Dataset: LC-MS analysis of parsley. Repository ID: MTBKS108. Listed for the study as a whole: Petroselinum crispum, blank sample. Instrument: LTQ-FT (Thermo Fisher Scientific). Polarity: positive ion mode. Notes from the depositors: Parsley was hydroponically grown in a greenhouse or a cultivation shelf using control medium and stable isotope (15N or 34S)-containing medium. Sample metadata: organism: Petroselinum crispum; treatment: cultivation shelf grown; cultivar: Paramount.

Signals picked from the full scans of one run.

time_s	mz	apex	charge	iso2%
4511	878.234	5.3e4	2	-
4511	581.560	3.0e4	-	-
4511	590.203	3.0e4	1	-
4511	552.486	2.7e4	-	-
4511	690.599	2.7e4	-	-
4511	285.648	2.3e4	-	-
4511	561.194	2.1e4	-	-
4511	744.181	2.1e4	-	-
4511	735.164	1.8e4	2	-
4511	736.637	1.7e4	-	-
4511	502.261	1.7e4	-	-
4511	409.253	1.6e4	-	-
4511	441.992	1.5e4	-	-
4513	621.738	3.7e4	2	-
4513	764.779	3.4e4	2	-
4513	526.184	2.2e4	-	-
4513	469.047	2.0e4	1	-
4513	602.635	1.9e4	-	-
4513	592.132	1.8e4	1	-
4513	465.595	1.7e4	2	-
4513	465.116	1.7e4	-	-
4513	343.267	1.6e4	-	-
4515	480.107	1.7e4	-	-
4517	469.621	6.6e4	-	-
4517	821.218	3.5e4	2	-
4517	480.106	1.6e4	-	-
4517	613.356	1.5e4	-	-
4519	517.186	8.0e4	1	-
4519	678.175	6.5e4	2	-
4519	813.231	4.0e4	2	-
4519	767.211	3.8e4	1	-
4519	751.237	3.6e4	1	-
4519	552.467	2.0e4	-	-
4519	649.956	1.6e4	-	-
4519	750.202	1.5e4	-	-
4521	355.078	6.0e4	2	-
4521	220.170	2.4e4	-	-
4530	607.348	1.6e4	-	-
4535	449.254	2.2e4	1	-
4539	615.405	4.1e4	1	5
4542	679.390	1.0e5	1	5
4542	696.416	8.9e4	1	4
4542	661.380	5.3e4	1	4
4542	499.327	3.2e4	1	-
4542	355.285	3.0e4	1	-
4547	253.086	2.0e4	-	-
4549	402.358	9.9e4	1	1
4551	293.211	2.5e4	1	-
4569	221.173	8.4e4	-	-
4569	253.086	1.7e4	-	-
4574	287.091	1.1e5	-	-
4574	591.222	4.7e4	1	4
4574	715.274	2.6e4	1	8
4579	343.266	1.6e4	-	-
4586	186.185	3.1e4	-	-
4594	341.251	2.1e4	-	-
4596	327.008	1.6e4	1	87
4604	529.278	4.1e4	1	2
4606	490.208	7.4e4	1	2
4606	373.129	7.2e4	1	-
4606	545.252	4.0e4	1	5
4606	495.163	2.6e4	1	-
4606	524.323	2.0e4	1	3
4609	511.138	3.8e4	1	3
4609	391.140	1.5e4	1	-
4614	518.311	2.0e4	1	-
4619	253.086	1.6e4	-	-
4622	327.272	2.7e4	-	-
4632	696.418	3.8e4	1	3
4632	679.391	2.1e4	1	-
4635	520.268	1.5e4	1	-
4637	471.296	9.4e4	1	2
4637	327.253	5.0e4	1	-
4637	527.263	2.2e4	1	6
4637	489.306	1.8e4	1	-
4637	545.386	1.5e4	1	-
4640	506.333	8.7e4	1	2
4646	194.094	4.3e4	1	-
4651	287.092	5.6e4	-	-
4651	209.117	2.7e4	1	-
4654	194.094	4.3e4	1	-
4657	1103.819	8.1e4	1	-
4659	1469.430	5.4e4	3	-
4662	1102.753	5.9e4	1	-
4662	1102.503	4.3e4	2	-
4662	1104.071	3.4e4	-	-
4662	1116.051	3.3e4	2	-
4662	1103.255	3.0e4	-	-
4662	1115.800	1.7e4	2	-
4678	337.274	6.4e4	1	-
4680	342.215	5.4e4	-	-
4680	955.584	4.5e4	1	8
4683	836.511	2.5e4	1	7
4688	381.204	9.9e4	1	1
4688	397.178	6.2e4	1	4
4688	739.421	3.5e4	1	6
4688	287.092	3.5e4	-	-
4688	376.249	1.5e4	1	-
4690	390.265	1.7e4	1	-
4692	357.207	3.0e4	1	26
